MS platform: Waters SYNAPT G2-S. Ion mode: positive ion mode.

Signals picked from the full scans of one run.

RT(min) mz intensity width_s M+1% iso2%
0.80 178.131 3.0e2 22 - -
0.80 184.088 2.5e2 8 - -
0.81 324.178 5.0e2 6 - -
0.81 613.376 4.4e2 6 - -
0.81 230.136 4.1e2 11 - -
0.84 352.209 5.1e2 12 - -
0.84 198.158 4.7e2 9 - -
0.84 310.161 4.6e2 11 - -
0.84 129.100 3.5e2 22 - -
0.84 157.131 3.5e2 5 - -
0.84 493.392 3.0e2 7 - -
0.86 247.163 2.8e2 10 - -
0.88 309.213 4.7e2 9 - -
0.91 644.480 2.4e2 16 - -
0.93 618.337 2.3e2 7 - -
0.93 710.188 2.2e2 9 - -
0.98 751.219 3.4e2 32 - -
1.00 663.438 2.9e2 12 - -
1.00 482.395 2.3e2 19 - -
1.01 352.119 4.5e2 20 - -
1.01 331.055 4.4e2 9 - -
1.01 377.090 3.0e2 15 - -
1.01 242.280 2.7e2 9 - -
1.01 577.360 2.6e2 20 - -
1.03 178.870 2.9e2 16 - -
1.03 305.040 2.4e2 26 - -
1.05 247.035 4.4e2 17 - -
1.05 418.237 4.4e2 18 - -
1.05 689.186 3.9e2 42 38 -
1.05 342.013 3.5e2 8 - -
1.05 376.094 3.0e2 7 - -
1.05 441.165 2.4e2 13 - -
1.05 261.126 2.2e2 8 - -
1.07 631.100 3.4e2 12 - -
1.07 659.468 2.7e2 10 - -
1.07 277.100 2.5e2 15 - -
1.07 266.994 2.3e2 18 - -
1.08 725.218 3.7e2 12 71 68
1.08 221.081 2.6e2 16 - -
1.08 332.182 2.4e2 19 - -
1.08 430.082 2.4e2 14 - -
1.11 614.169 4.6e2 27 - -
1.11 191.051 3.0e2 8 - -
1.11 321.126 2.8e2 33 - -
1.11 489.047 2.8e2 22 - -
1.13 782.128 4.2e2 17 - -
1.13 446.130 3.0e2 14 - -
1.13 503.325 2.3e2 14 - -
1.15 394.433 4.7e2 9 - -
1.15 367.406 3.8e2 8 - -
1.15 312.149 3.4e2 14 - -
1.15 764.201 3.3e2 15 - -
1.15 512.407 2.4e2 19 - -
1.16 782.135 5.2e2 22 - -
1.16 703.494 3.2e2 9 - -
1.16 207.029 2.3e2 19 - -
1.18 423.156 4.4e2 14 - -
1.18 543.560 3.2e2 23 - -
1.18 523.593 2.8e2 32 - -
1.18 457.152 2.8e2 23 - -
1.18 681.481 2.7e2 14 - -
1.18 544.162 2.5e2 21 - -
1.18 343.986 2.3e2 23 - -
1.20 571.590 4.6e2 11 50 -
1.20 327.375 4.3e2 14 - -
1.20 420.235 2.9e2 10 - -
1.20 365.151 2.7e2 51 - -
1.20 346.066 2.6e2 40 - -
1.20 473.123 2.3e2 15 - -
1.21 422.460 4.9e2 5 - -
1.21 637.292 3.3e2 27 - -
1.21 283.084 2.7e2 10 - -
1.23 542.555 5.1e2 20 - -
1.23 409.175 3.4e2 17 - -
1.23 282.045 3.0e2 29 - -
1.23 373.179 2.9e2 47 - -
1.23 387.125 2.5e2 13 - -
1.23 261.125 2.4e2 10 - -
1.25 332.840 2.8e2 6 - -
1.25 637.300 2.6e2 9 - -
1.25 332.401 2.6e2 11 - -
1.25 361.139 2.5e2 8 - -
1.25 489.311 2.4e2 13 - -
1.25 635.400 2.2e2 25 - -
1.27 332.926 3.5e2 16 - -
1.27 332.985 2.6e2 17 - -
1.27 332.935 2.3e2 19 - -
1.27 351.148 2.3e2 8 - -
1.28 265.110 5.3e2 24 - -
1.28 361.122 3.0e2 13 - -
1.28 407.175 2.6e2 9 - -
1.28 332.912 2.5e2 7 - -
1.28 332.891 2.2e2 7 - -
1.30 552.626 4.1e2 27 - -
1.30 332.999 2.9e2 27 - -
1.30 374.336 2.8e2 8 - -
1.30 361.025 2.5e2 32 - -
1.30 312.152 2.3e2 7 - -
1.32 368.418 4.3e2 14 - -
1.32 363.305 2.6e2 15 - -
1.32 266.995 2.4e2 24 - -
1.32 221.080 2.4e2 22 - -
1.33 531.520 2.6e2 6 - -
1.33 501.477 2.4e2 28 - -
1.33 430.151 2.2e2 8 - -
1.35 332.943 3.5e2 12 - -
1.35 332.830 3.4e2 9 - -
1.35 413.259 3.0e2 24 - -
1.35 210.990 2.8e2 13 - -
1.38 346.341 4.8e2 25 - -
1.38 332.951 3.4e2 10 - -
1.38 424.194 2.8e2 12 - -
1.38 361.063 2.8e2 19 - -
1.38 165.111 2.7e2 15 - -
1.40 332.300 4.1e2 7 - -
1.40 326.959 3.4e2 9 - -
1.40 403.101 2.5e2 21 - -
1.41 332.959 4.2e2 17 - -
1.41 430.435 3.4e2 31 - -
1.41 346.303 3.1e2 13 - -
1.41 332.361 2.7e2 8 - -
1.41 344.109 2.6e2 16 - -
1.41 139.121 2.4e2 9 - -
1.43 374.372 3.6e2 22 - -
1.43 423.467 3.1e2 15 - -
1.43 361.010 2.4e2 21 - -
1.45 348.322 5.3e2 12 - -
1.45 306.302 4.8e2 21 - -
1.45 312.357 4.7e2 15 - -
1.45 288.083 3.9e2 18 - -
1.45 282.088 3.8e2 41 - -
1.45 374.368 3.1e2 9 - -
1.47 539.154 2.6e2 108 - -
1.47 430.082 2.5e2 39 - -
1.48 446.126 2.4e2 16 - -
1.50 431.081 2.4e2 7 - -
1.52 144.100 5.1e2 33 - -
1.52 207.029 3.2e2 11 - -
1.53 157.972 3.4e2 22 - -
1.53 533.336 2.9e2 5 - -
1.53 303.060 2.6e2 16 - -
1.55 295.124 4.1e2 19 - -
1.55 180.099 2.8e2 20 - -
1.55 237.229 2.6e2 6 - -
1.55 663.439 2.5e2 21 - -
1.55 305.151 2.4e2 9 - -
1.57 253.222 3.6e2 11 - -
1.57 277.100 2.7e2 22 - -
1.59 332.349 3.6e2 41 - -
1.59 783.139 2.9e2 13 - -
1.60 332.301 4.7e2 13 - -
1.60 691.586 4.1e2 16 - -
1.60 334.131 3.7e2 14 - -
1.60 164.969 3.3e2 49 - -
1.60 210.989 2.9e2 25 - -
1.60 591.378 2.8e2 26 - -
1.60 247.163 2.6e2 5 - -
1.62 530.523 4.6e2 9 - -
1.62 278.096 3.8e2 17 - -
1.62 240.227 3.1e2 13 - -
1.62 242.278 3.0e2 11 - -
1.65 403.095 3.1e2 7 - -
1.65 725.212 2.3e2 23 - -
1.67 708.118 3.9e2 17 42 -
1.67 837.231 3.6e2 8 - -
1.67 283.045 3.3e2 7 - -
1.67 333.025 2.5e2 7 - -
1.70 531.525 3.2e2 27 - -
1.70 360.385 2.5e2 15 - -
1.70 305.040 2.5e2 32 - -
1.70 792.658 2.3e2 31 - -
1.70 706.109 2.2e2 7 - -
1.72 552.622 3.3e2 16 - -
1.72 287.089 2.7e2 27 - -
1.72 333.051 2.6e2 13 - -
1.72 180.966 2.3e2 32 - -
1.73 418.234 3.3e2 20 - -
1.73 310.163 2.8e2 25 - -
1.73 512.405 2.5e2 18 - -
1.75 489.307 2.7e2 7 - -
1.77 782.128 3.3e2 8 - -
1.77 414.162 2.7e2 11 - -
1.77 345.148 2.5e2 9 - -
1.77 183.190 2.2e2 8 - -
1.79 706.128 4.8e2 10 - -
1.79 403.404 3.4e2 9 - -
1.79 780.149 3.3e2 9 - -
1.79 253.225 2.7e2 10 - -
1.79 519.129 2.5e2 6 - -
1.79 352.209 2.4e2 16 - -
1.79 658.499 2.3e2 21 - -
1.79 284.994 2.2e2 15 - -
1.80 537.165 2.8e2 13 - -
1.82 389.086 2.8e2 15 - -
1.82 139.120 2.6e2 9 - -
1.82 409.178 2.5e2 14 - -
1.82 543.561 2.4e2 25 - -
1.85 130.157 4.5e2 15 - -
1.85 429.081 4.3e2 63 - -
1.85 129.101 3.6e2 15 - -
1.87 614.164 3.1e2 15 - -
1.87 577.362 2.7e2 21 - -
1.87 278.096 2.4e2 8 - -
1.89 356.062 5.0e2 17 - -
1.89 155.068 3.6e2 4 - -
1.89 242.279 2.7e2 16 - -
1.89 297.041 2.6e2 17 - -
1.92 346.126 3.2e2 41 - -
1.92 376.093 2.9e2 9 - -
1.92 302.098 2.5e2 38 - -
1.93 334.131 4.4e2 24 - -
1.93 209.168 4.1e2 6 - -
1.93 375.207 3.3e2 52 - -
1.93 363.369 3.0e2 13 - -
1.93 289.065 2.9e2 18 - -
1.93 360.331 2.4e2 8 - -
1.95 801.245 3.4e2 6 - -
1.95 403.101 2.8e2 6 - -
1.97 342.013 2.5e2 51 - -
1.99 275.103 4.0e2 6 - -
1.99 253.221 3.0e2 10 - -
1.99 391.201 2.5e2 7 - -
2.02 315.080 3.5e2 20 - -
2.02 615.443 2.8e2 19 - -
2.02 407.180 2.8e2 42 - -
2.02 725.509 2.7e2 6 - -
2.04 631.103 3.0e2 38 - -
2.05 474.457 5.2e2 27 - -
2.05 357.061 2.9e2 30 - -
2.05 280.091 2.3e2 9 - -
2.07 473.128 4.0e2 10 - -
2.07 275.100 3.8e2 25 - -
2.07 403.407 3.1e2 28 - -
2.07 321.124 3.0e2 23 - -
2.09 523.587 2.5e2 12 - -
2.11 282.044 4.9e2 5 - -
2.11 403.095 3.9e2 28 - -
2.11 280.115 2.6e2 5 - -
2.11 351.149 2.3e2 8 - -
2.12 155.068 4.2e2 6 - -
2.12 418.236 3.9e2 36 - -
2.12 422.467 3.9e2 7 - -
2.12 659.467 3.4e2 16 - -
2.12 416.030 2.9e2 15 - -
2.12 346.123 2.8e2 21 - -
2.12 209.171 2.5e2 10 - -
2.12 512.406 2.2e2 10 - -
2.14 687.551 2.3e2 49 - -
2.16 440.169 3.5e2 18 - -
2.16 284.990 2.9e2 44 - -
2.19 502.488 4.4e2 25 - -
2.19 530.512 4.0e2 8 - -
2.19 332.301 3.2e2 20 - -
2.19 504.101 2.5e2 29 - -
2.19 430.153 2.4e2 19 - -
2.20 181.167 4.6e2 38 - -
2.20 387.129 3.1e2 18 - -
2.20 360.325 2.9e2 4 - -
2.20 651.555 2.7e2 69 - -
2.20 210.989 2.5e2 36 - -
2.22 114.891 4.3e2 27 - -
2.22 334.133 4.2e2 31 - -
2.22 500.474 3.9e2 30 - -
2.22 209.150 3.8e2 13 - -
2.22 403.104 3.0e2 16 - -
2.22 287.086 2.7e2 8 - -
2.22 571.417 2.6e2 10 - -
2.24 150.110 4.8e2 27 - -
2.24 689.187 3.7e2 29 - -
2.24 130.157 3.6e2 33 - -
2.24 446.127 3.4e2 15 - -
2.24 124.962 2.7e2 44 - -
2.24 385.285 2.3e2 15 - -
2.25 226.176 5.3e2 21 - -
2.25 133.021 3.1e2 24 - -
2.25 315.079 3.1e2 10 - -
2.25 346.127 3.0e2 19 - -
2.25 519.129 2.9e2 26 - -
2.25 318.072 2.7e2 9 - -
2.25 172.091 2.7e2 46 - -
2.25 361.063 2.6e2 19 - -
2.27 253.043 5.5e2 35 - -
2.27 170.125 5.1e2 14 - -
2.27 304.057 5.0e2 29 - -
2.27 334.127 4.1e2 7 - -
2.27 346.063 3.8e2 12 - -
2.27 330.092 3.4e2 15 - -
2.27 407.181 2.9e2 12 - -
2.27 278.099 2.4e2 14 - -
2.27 135.078 2.3e2 19 - -
2.27 429.308 2.3e2 8 - -
2.29 295.124 5.1e2 18 - -
2.29 408.356 4.9e2 30 - -
2.29 139.912 4.6e2 42 - -
2.29 423.156 3.7e2 31 - -
2.29 637.293 3.7e2 19 - -
2.29 613.376 3.7e2 8 - -
2.29 302.099 3.6e2 22 - -
2.29 531.523 3.6e2 28 - -
2.29 725.218 3.5e2 23 - -
2.29 751.221 3.2e2 8 - -
2.29 283.083 3.0e2 27 - -
2.29 373.180 2.7e2 42 - -
2.29 489.312 2.5e2 22 - -
2.29 838.220 2.3e2 9 - -
2.31 376.352 3.8e2 23 - -
2.31 305.040 3.3e2 19 - -
2.32 538.155 5.5e2 15 - -
2.32 394.435 4.6e2 19 - -
2.32 376.350 4.4e2 16 - -
2.32 802.219 3.1e2 6 - -
2.32 374.372 2.5e2 32 - -
2.32 792.654 2.5e2 8 - -
2.32 692.590 2.4e2 37 - -
2.32 155.972 2.3e2 21 - -
2.34 331.056 4.5e2 15 - -
2.34 721.495 2.7e2 17 - -
2.34 360.333 2.7e2 10 - -
2.34 702.520 2.3e2 5 - -
2.36 352.118 4.7e2 17 - -
2.36 275.099 3.7e2 9 - -
2.36 287.088 3.2e2 25 - -
2.36 389.087 3.1e2 14 - -
2.36 424.194 2.9e2 42 - -
2.36 663.443 2.8e2 44 - -
2.36 266.996 2.7e2 21 - -
2.36 533.336 2.6e2 30 - -
2.37 230.135 4.4e2 10 - -
2.37 289.066 3.9e2 17 - -
2.37 282.090 3.6e2 12 - -
2.37 144.925 3.6e2 18 - -
2.37 420.233 3.0e2 15 - -
2.37 727.214 2.3e2 14 - -
2.39 366.404 5.0e2 38 - -
2.39 194.075 4.2e2 25 - -
2.39 614.174 3.9e2 11 - -
2.39 346.067 3.9e2 28 - -
2.39 387.125 3.6e2 10 - -
2.39 181.167 3.6e2 27 - -
2.39 360.083 3.1e2 25 - -
2.39 430.433 3.0e2 30 - -
2.39 326.959 2.9e2 10 - -
2.39 294.069 2.7e2 20 - -
2.39 400.977 2.6e2 25 - -
2.39 763.214 2.6e2 9 - -
2.39 637.456 2.4e2 31 - -
2.39 207.030 2.4e2 11 - -
2.41 363.365 5.1e2 6 - -
2.41 386.118 4.0e2 24 - -
2.41 315.082 3.8e2 25 - -
2.41 304.053 3.6e2 8 - -
2.41 703.527 2.7e2 25 - -
2.41 445.285 2.6e2 18 - -
2.41 710.192 2.5e2 75 - -
2.41 429.234 2.4e2 12 - -
2.41 373.115 2.3e2 19 - -
2.43 691.585 4.6e2 19 49 -
2.43 472.443 3.9e2 22 - -
2.43 363.304 2.2e2 34 - -
2.45 423.467 3.0e2 12 - -
2.47 327.375 4.0e2 15 - -
2.47 207.027 2.3e2 12 - -
2.49 542.558 4.2e2 14 - -
2.49 393.241 3.4e2 59 - -
2.49 242.278 2.6e2 12 - -
2.49 333.055 2.2e2 23 - -
2.51 253.223 4.4e2 19 - -
2.51 526.422 2.5e2 31 - -
2.51 365.153 2.4e2 16 - -
2.54 416.029 3.0e2 14 - -
2.54 191.053 2.4e2 16 - -
2.56 332.301 3.2e2 29 - -
2.58 556.431 2.4e2 18 - -
2.58 326.959 2.4e2 25 - -
2.59 512.405 2.2e2 55 - -
2.61 782.140 3.8e2 11 - -
2.61 542.551 3.0e2 5 - -
2.63 552.625 4.5e2 8 - -
2.63 282.048 3.2e2 18 - -
2.63 615.398 2.5e2 10 - -
2.63 423.155 2.4e2 17 - -
2.64 144.099 4.7e2 54 - -
2.64 283.085 2.9e2 9 - -
2.66 335.337 4.0e2 19 - -
2.66 707.579 2.4e2 41 - -
2.68 542.554 3.8e2 15 - -
2.68 302.097 2.7e2 9 - -
2.68 194.077 2.5e2 9 - -
2.68 334.129 2.4e2 14 - -
2.70 803.229 3.9e2 16 - -
2.70 613.178 2.8e2 10 - -
2.72 420.234 2.9e2 10 - -
2.72 621.387 2.4e2 36 - -
2.72 275.089 2.3e2 14 - -
2.74 570.449 2.6e2 34 - -
2.74 526.418 2.5e2 8 - -
2.76 802.241 3.5e2 13 - -
2.78 681.568 4.3e2 12 - -
2.78 666.578 3.3e2 10 - -
2.81 522.585 4.9e2 10 34 -
